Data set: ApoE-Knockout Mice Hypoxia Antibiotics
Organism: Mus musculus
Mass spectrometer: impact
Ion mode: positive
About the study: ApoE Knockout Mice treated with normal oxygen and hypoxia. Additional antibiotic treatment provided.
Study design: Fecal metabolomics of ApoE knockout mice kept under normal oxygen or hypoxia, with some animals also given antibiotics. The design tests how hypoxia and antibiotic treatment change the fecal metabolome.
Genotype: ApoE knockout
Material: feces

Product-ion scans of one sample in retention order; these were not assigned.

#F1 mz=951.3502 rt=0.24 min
85.031 9
109.030 9
126.053 23
138.054 39
144.065 13
163.062 12
168.064 20
186.077 32
197.042 8
204.088 100
221.084 8
225.127 13
274.085 11
310.104 9
332.079 9
361.104 8
366.086 10
366.135 13
405.179 8
406.193 9
407.166 9
423.043 9
435.198 16
453.208 12
471.218 25
494.211 9
506.118 8
528.194 18
563.298 8
576.237 8
576.643 10
643.996 8
649.146 9
653.236 8
732.625 8
919.726 8

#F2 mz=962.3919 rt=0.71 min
126.055 25
138.055 16
144.064 5
161.092 6
166.052 3
167.035 9
168.065 11
179.034 4
186.076 50
187.080 6
189.087 21
197.044 3
204.087 98
205.091 8
215.058 4
256.082 3
274.092 100
275.093 9
288.155 7
292.103 45
293.105 8
306.167 30
307.167 6
352.122 6
366.139 38
367.142 12
459.157 4
495.181 37
496.181 8
509.243 11
657.233 26
658.233 7
671.292 6
800.343 8
801.337 4
962.389 7

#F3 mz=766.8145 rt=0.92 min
115.088 13
121.026 24
126.057 15
138.055 25
144.065 11
166.049 18
167.033 62
168.067 14
171.113 23
179.032 12
186.077 39
196.059 22
197.047 35
198.049 11
199.106 15
204.089 36
214.075 17
215.057 18
217.119 33
233.086 11
241.089 12
256.084 25
268.128 29
274.092 100
275.098 29
292.104 20
293.111 12
318.172 12
369.176 25
387.191 14
427.136 12
603.297 20
624.266 13
642.269 27
660.283 39
661.286 17

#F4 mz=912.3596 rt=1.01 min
121.028 5
154.050 5
166.052 5
167.033 18
168.069 7
171.112 4
179.034 11
186.077 16
196.059 8
197.044 18
198.048 4
199.108 7
204.088 21
214.070 6
217.118 8
226.075 4
232.078 13
256.084 9
274.092 100
275.095 11
292.102 29
293.109 5
351.168 5
387.189 6
405.201 4
495.187 9
559.234 11
603.301 7
642.276 15
643.273 17
660.283 19
661.286 10
840.375 5
876.398 30
877.404 8
878.399 8

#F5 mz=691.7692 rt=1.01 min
121.027 12
123.052 8
126.053 19
138.057 9
151.040 9
154.054 7
166.055 15
167.036 33
168.068 18
172.051 12
179.036 10
184.059 9
186.077 14
196.061 8
197.045 18
199.077 9
200.078 7
201.125 27
204.087 30
214.072 7
215.054 16
217.120 12
219.137 18
256.082 28
274.093 100
275.093 13
292.102 22
293.099 13
316.994 8
366.142 8
417.197 11
435.207 25
436.219 7
495.170 13
504.274 8
512.094 8

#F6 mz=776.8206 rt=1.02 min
121.029 15
126.056 10
138.057 11
151.038 11
167.034 24
179.034 20
185.068 8
186.076 13
189.127 10
196.062 13
197.043 21
201.124 8
204.087 18
214.074 12
215.053 20
229.115 16
238.071 13
256.083 13
274.053 8
274.092 100
275.092 22
292.102 34
316.145 8
366.135 9
377.197 8
399.193 17
400.187 9
417.198 12
480.244 8
498.259 9
516.265 18
517.271 10
534.283 8
605.304 22
606.322 11
657.202 8

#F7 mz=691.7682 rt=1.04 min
118.089 9
121.027 24
126.055 22
135.065 10
138.056 20
158.084 9
160.045 9
166.049 17
167.035 36
178.051 12
179.033 12
186.076 35
197.049 30
201.122 13
202.126 9
204.087 32
215.055 16
219.134 52
250.096 12
254.117 9
256.083 10
274.093 100
275.094 23
282.105 15
292.067 10
292.104 37
293.105 10
300.121 11
306.168 9
318.135 10
381.178 9
399.188 13
417.198 13
435.210 46
436.206 13
495.189 11

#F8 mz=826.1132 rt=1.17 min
132.082 3
146.060 3
167.039 2
168.068 5
173.096 2
188.070 40
189.075 4
204.085 6
205.099 9
227.096 3
397.007 3
398.095 2
419.228 3
477.988 3
494.042 2
527.416 3
528.203 3
540.006 3
621.909 6
622.028 100
622.151 2
623.029 16
711.256 3

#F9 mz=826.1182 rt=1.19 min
118.059 4
138.053 4
144.084 2
146.061 3
147.066 2
154.932 3
159.091 3
170.065 2
171.113 2
188.070 38
189.075 9
204.086 4
205.097 16
213.074 2
231.062 2
261.927 2
352.936 2
375.110 2
393.950 2
399.189 2
447.100 2
460.052 3
476.123 2
477.987 3
496.235 3
540.003 3
540.972 2
558.020 3
580.667 2
618.357 2
621.922 4
622.029 100
622.862 2
623.031 12

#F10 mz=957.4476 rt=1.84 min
121.027 8
126.054 6
138.058 9
144.065 4
167.035 16
168.039 5
168.065 10
172.060 5
179.034 8
186.077 15
196.061 6
197.045 17
198.048 3
204.087 21
205.091 3
211.148 5
214.071 5
215.054 7
215.140 9
230.113 3
238.073 3
256.082 8
274.092 100
275.094 13
276.098 4
292.103 39
293.103 4
295.074 5
377.148 6
495.182 3
522.325 3
650.388 4
751.434 11
752.436 5
852.485 5
853.479 3

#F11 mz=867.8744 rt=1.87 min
121.028 12
126.054 12
138.054 12
167.034 22
179.032 7
184.060 7
186.076 25
196.062 8
197.045 17
200.137 9
204.085 25
205.088 6
213.122 7
214.069 8
215.055 14
215.140 15
228.136 6
229.155 10
256.080 7
274.093 100
275.096 16
292.103 19
294.181 12
308.199 7
441.232 7
454.224 7
536.308 8
545.292 28
546.298 13
554.322 6
555.319 7
638.345 6
787.418 14
788.418 10
852.486 11
865.464 8

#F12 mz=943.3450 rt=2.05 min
114.040 3
160.043 100
161.046 5
162.040 6
191.082 12
337.253 4
350.116 52
351.119 7
352.113 3
460.250 4
462.266 21
463.271 7
478.260 8
479.262 3
480.274 10
481.279 2
496.267 4
498.287 7
514.278 4

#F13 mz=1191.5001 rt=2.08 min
337.252 10
338.255 3
462.267 100
463.270 28
464.269 7
480.278 65
481.279 21
482.280 6
498.288 58
499.291 16
500.289 5
516.297 13
517.303 5
995.565 3
1013.577 13
1014.578 8
1015.577 3
1031.588 13
1032.590 8
1033.589 3
1093.530 3
1094.533 2
1111.542 8
1112.549 5
1113.545 3

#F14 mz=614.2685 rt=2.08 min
126.022 9
159.117 2
199.149 4
208.064 9
209.132 5
213.164 4
227.142 8
227.180 3
241.196 4
295.207 2
319.241 11
320.244 3
337.252 35
338.255 10
352.159 2
462.266 100
463.269 28
464.267 9
480.276 14
481.278 5
498.286 4

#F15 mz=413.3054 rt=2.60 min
95.084 19
97.101 31
109.102 22
119.087 27
121.102 35
131.086 31
133.101 23
141.071 19
145.102 88
147.118 21
157.101 54
159.116 42
161.096 18
161.132 34
171.115 20
173.133 52
185.135 20
187.151 28
189.165 19
198.138 20
199.148 24
201.167 20
211.150 40
223.149 30
225.164 22
237.164 26
251.176 21
253.196 25
255.200 20
271.204 25
279.209 19
287.198 30
301.216 38
395.296 80
396.295 46
413.302 100

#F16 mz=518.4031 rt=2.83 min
85.028 19
97.101 9
119.089 10
123.121 8
129.072 8
144.103 27
147.034 10
151.077 8
153.130 13
156.077 8
163.110 15
177.161 14
187.040 9
216.978 8
261.106 11
262.255 13
269.178 11
280.220 10
296.089 9
298.217 9
300.094 11
331.190 9
339.284 14
345.244 10
351.060 8
357.298 9
357.688 8
367.288 21
398.314 9
438.339 22
439.350 17
454.262 9
456.347 8
474.194 9
515.356 9
518.404 100

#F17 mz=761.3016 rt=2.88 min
116.075 3
124.980 4
125.001 5
128.053 3
177.159 4
183.095 4
184.073 48
185.078 6
203.109 4
209.107 4
224.106 11
226.110 4
241.135 15
242.107 4
242.142 4
283.151 6
287.140 7
293.218 4
298.134 4
299.137 68
300.145 12
301.156 6
311.266 4
321.174 5
325.848 4
423.844 4
444.384 4
447.171 4
455.308 6
457.158 22
459.040 4
475.171 100
476.174 39
598.124 4
624.164 4
716.277 4

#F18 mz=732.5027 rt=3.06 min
184.074 5
282.279 17
283.283 3
300.290 24
301.293 5
318.300 100
319.303 18

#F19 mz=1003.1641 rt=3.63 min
86.097 2
104.106 31
105.110 2
184.074 34
185.077 3
459.248 24
460.251 7
478.329 5
496.339 100
497.342 26
498.345 4
510.356 2
518.322 74
519.325 22
520.325 4
991.668 13
992.668 11
993.680 3

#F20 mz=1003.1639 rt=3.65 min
104.107 39
184.074 35
185.079 3
313.271 2
459.249 31
460.251 9
478.331 6
496.340 100
497.343 25
498.347 5
508.341 3
510.351 3
518.321 77
519.324 19
520.328 3
599.440 3
991.672 13
992.678 7

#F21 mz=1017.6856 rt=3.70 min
104.108 8
165.089 3
184.074 100
185.078 3
198.098 3
222.157 3
231.047 4
258.111 3
306.977 4
327.252 4
339.255 4
397.928 3
400.706 3
438.301 5
459.250 12
460.258 4
472.172 3
478.199 3
478.325 8
485.261 6
496.261 6
496.340 37
497.343 22
498.193 3
504.351 3
518.320 14
522.352 29
523.356 13
537.216 3
544.333 5
583.295 3
619.239 3
632.190 4
743.342 3
782.902 4
1017.689 12

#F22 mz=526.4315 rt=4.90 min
89.060 23
104.106 5
107.090 9
123.115 8
124.998 14
130.033 8
133.085 43
177.112 16
184.073 100
185.078 8
199.043 7
215.009 7
221.139 6
239.132 8
241.085 8
252.127 7
256.269 6
268.288 6
283.169 5
327.199 18
328.222 9
341.304 6
342.310 7
398.163 7
506.356 5
524.371 5

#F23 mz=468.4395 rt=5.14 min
85.031 6
85.067 6
102.067 6
102.091 16
103.097 7
123.113 10
126.129 6
127.151 4
128.015 5
135.084 4
145.049 5
151.074 47
152.079 8
165.167 5
171.105 4
184.153 6
189.121 4
205.121 4
225.132 5
252.158 4
267.262 6
284.956 6
311.296 68
312.299 22
314.319 4
326.301 4
328.320 23
333.187 5
350.117 5
368.246 4
368.352 100
369.355 19
370.365 5
412.382 5
413.369 5
468.436 51

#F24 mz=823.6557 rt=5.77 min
104.107 8
126.060 6
144.065 7
146.982 26
157.866 6
161.097 7
169.058 6
184.074 52
186.074 6
187.108 6
228.114 7
261.129 6
285.225 6
285.249 6
303.988 8
305.982 17
339.281 6
423.323 100
423.479 8
424.217 7
424.328 19
441.332 79
442.336 30
443.335 5
464.348 5
522.522 9
524.465 6
560.481 8
623.512 16
623.549 6
639.512 8
645.396 5
645.479 19
766.512 7
769.480 6
820.597 9

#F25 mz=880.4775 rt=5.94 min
109.103 9
126.060 7
146.981 5
184.072 13
204.089 8
238.923 7
268.011 6
284.000 6
286.072 7
291.155 7
303.986 6
305.868 6
305.981 100
306.982 23
307.983 11
309.211 8
322.017 9
337.281 8
441.259 9
456.115 10
479.082 8
537.268 8
575.521 5
604.556 7
605.559 6
624.511 5
627.534 7
735.396 5
751.542 5
752.567 6
809.587 7
828.572 4
880.477 21

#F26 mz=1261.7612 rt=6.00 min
96.047 5
121.927 3
126.056 5
138.011 3
138.055 7
144.064 14
145.051 3
163.062 4
164.990 3
168.068 6
184.072 6
186.077 42
186.118 3
187.082 5
188.077 3
204.088 62
205.090 9
210.969 3
240.109 3
282.273 2
365.351 3
366.088 2
366.140 100
367.103 5
367.143 19
529.191 3
554.524 5
555.526 4
571.953 3
572.523 7
573.534 2
721.448 3
780.551 5
796.619 3
828.542 4
829.545 3

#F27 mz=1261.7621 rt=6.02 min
98.059 6
102.091 4
108.044 6
126.056 6
127.045 3
138.054 4
144.045 4
144.064 10
145.075 3
146.984 7
159.134 3
168.068 11
183.100 3
184.076 4
186.076 43
187.075 5
204.088 97
205.091 8
282.270 3
366.039 3
366.140 100
367.085 5
367.140 16
368.149 5
423.254 4
528.189 4
554.514 4
572.519 7
573.527 4
621.492 4
666.234 3
728.525 4
735.581 3
780.548 3
781.556 4
828.541 3

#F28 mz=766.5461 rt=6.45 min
81.070 3
86.097 5
105.074 3
109.099 3
124.998 3
125.027 3
137.135 3
146.982 19
163.151 5
184.073 100
185.076 11
186.077 4
194.057 3
239.240 3
251.242 3
277.221 3
285.249 3
480.285 3
523.468 3
549.480 5
561.494 3
564.490 4
571.463 4
585.484 4
586.495 3
597.475 4
598.509 4
622.474 4
623.489 3
670.438 3
709.486 4
721.475 4
728.516 4
730.514 3
745.471 5
754.530 5

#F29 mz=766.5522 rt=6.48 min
85.865 3
86.094 3
91.052 3
109.101 3
111.121 3
113.131 3
116.995 3
117.073 2
143.010 3
146.983 29
164.994 4
165.994 3
178.088 3
184.074 100
185.076 13
186.076 7
188.784 2
254.249 3
467.264 4
545.443 3
571.465 4
575.499 5
600.505 4
603.529 3
621.483 7
622.491 3
627.535 5
671.434 3
695.468 3
707.467 3
709.471 6
723.490 3
735.478 3
745.467 3
754.530 3
758.554 3

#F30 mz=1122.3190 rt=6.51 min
143.012 9
146.980 20
164.995 6
171.113 8
184.074 100
185.075 7
479.329 6
496.328 10
549.477 7
571.333 7
571.450 6
597.488 7
669.421 11
670.449 7
695.457 11
706.544 8
721.407 5
721.471 7
728.439 11
728.518 20
729.526 13
732.546 9
733.555 9
745.442 6
746.477 9
754.467 7
754.533 26
755.531 6
756.538 17
780.562 11
781.560 5
782.545 6
783.581 5
804.517 5
804.553 11
805.545 16

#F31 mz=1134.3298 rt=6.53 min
105.042 9
117.021 8
146.982 23
184.074 100
185.081 17
479.312 8
545.437 7
571.471 12
597.459 9
599.459 8
621.469 7
653.542 8
669.432 8
695.449 10
696.465 11
706.537 8
721.483 10
728.522 29
729.520 11
730.534 7
732.549 12
744.966 8
745.469 10
747.487 9
754.469 10
754.532 36
755.480 7
755.542 12
758.574 20
759.565 8
761.586 8
780.548 28
782.561 15
783.550 16
804.555 15
805.542 9

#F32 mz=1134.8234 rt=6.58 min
78.101 6
86.101 8
146.982 31
164.992 8
184.073 100
185.074 9
198.088 7
523.465 7
545.445 13
546.460 7
571.476 7
621.488 11
669.450 10
695.457 18
706.531 9
721.470 11
722.471 9
728.523 24
729.515 8
732.547 6
733.513 9
733.554 11
745.470 8
754.533 45
755.539 10
759.571 6
780.555 32
781.558 16
782.569 13
783.578 10
784.566 8
804.475 14
804.544 18
805.566 11
807.551 10
809.557 7

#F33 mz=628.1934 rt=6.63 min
117.092 12
149.051 9
167.057 47
223.063 100
224.067 23
225.043 59
226.044 24
239.096 10
266.998 19
268.979 17
281.051 12
282.054 10
285.010 63
286.002 12
287.009 17
297.081 8
299.062 78
300.061 26
301.059 11
303.022 41
304.019 27
341.021 18
342.012 12
355.069 91
355.905 9
356.071 37
357.069 33
359.028 33
360.023 20
371.099 29
372.099 32
373.080 23
373.138 10
429.080 10
430.083 13
621.421 9

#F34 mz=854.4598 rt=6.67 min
104.108 14
146.982 9
157.128 9
184.077 12
185.111 6
239.243 6
254.752 7
267.996 4
288.980 6
300.294 6
303.980 6
305.982 100
306.983 8
323.026 8
323.975 7
413.211 8
439.229 5
452.299 8
514.210 8
549.486 6
550.478 4
574.239 6
577.514 9
582.377 8
602.247 7
628.351 9
671.399 7
671.437 12
671.507 12
672.485 7
711.458 7
795.499 13
797.536 5
851.654 6
852.697 9
854.457 24

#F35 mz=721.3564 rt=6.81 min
119.084 11
120.091 4
123.119 4
125.001 4
129.051 5
130.909 4
135.070 5
171.017 6
177.109 3
184.074 100
185.083 7
187.119 5
198.084 5
255.118 4
273.135 5
293.306 4
295.257 4
303.175 3
313.276 4
339.296 4
363.177 6
404.302 4
423.205 5
490.323 5
556.753 5
577.532 7
587.292 3
669.369 3
702.710 4
718.467 4
719.456 4
719.499 5
721.351 57

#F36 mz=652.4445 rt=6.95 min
125.138 4
178.112 3
187.135 4
189.119 4
190.122 7
198.970 4
218.108 2
218.155 90
219.159 15
220.164 6
242.161 3
264.269 6
265.269 2
269.098 4
282.267 4
282.293 3
284.285 3
290.279 4
310.311 4
435.249 8
435.300 100
436.224 2
436.302 30
436.378 4
437.289 3
437.302 3
456.939 5
587.542 2
608.393 2
614.597 3
636.402 3
637.418 6
650.552 4

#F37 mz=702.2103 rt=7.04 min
125.002 5
167.057 9
184.074 42
223.065 52
224.066 9
225.047 26
226.045 5
239.094 9
267.001 13
281.054 14
282.054 5
285.010 33
286.009 6
297.085 5
298.082 6
299.062 57
300.064 11
301.064 11
303.020 11
341.018 14
342.018 6
342.997 5
355.070 100
356.071 35
357.067 17
359.028 61
360.029 16
361.025 8
362.019 6
371.100 21
372.096 10
373.078 9
374.077 8
429.091 15
430.088 7
431.085 7

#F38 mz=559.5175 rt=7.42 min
409.190 5
557.442 3
557.999 4
559.514 100

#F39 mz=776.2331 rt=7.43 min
147.068 7
167.056 11
184.075 16
223.064 34
225.044 14
227.035 6
239.091 7
281.053 11
285.014 16
286.006 8
297.085 13
299.060 47
300.064 23
301.062 6
303.021 15
341.020 11
355.070 100
356.071 19
357.069 25
358.074 8
359.030 26
360.027 10
361.023 10
371.101 35
372.103 8
373.078 18
374.078 7
375.076 8
415.037 10
429.090 24
430.088 11
431.082 8
445.122 9
446.115 7
575.512 7
597.484 7

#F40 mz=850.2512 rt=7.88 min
146.983 8
149.044 13
167.058 20
223.064 43
224.064 15
225.041 27
239.097 16
270.986 9
281.053 13
285.009 32
297.086 24
299.061 58
300.065 37
303.021 12
304.023 13
326.974 9
341.014 19
342.006 12
355.070 100
356.071 35
357.068 33
358.070 10
359.025 27
360.031 10
371.099 21
372.102 17
373.088 20
415.036 14
429.087 53
430.090 21
431.094 13
445.119 13
446.118 10
649.648 9
667.635 9
781.562 10
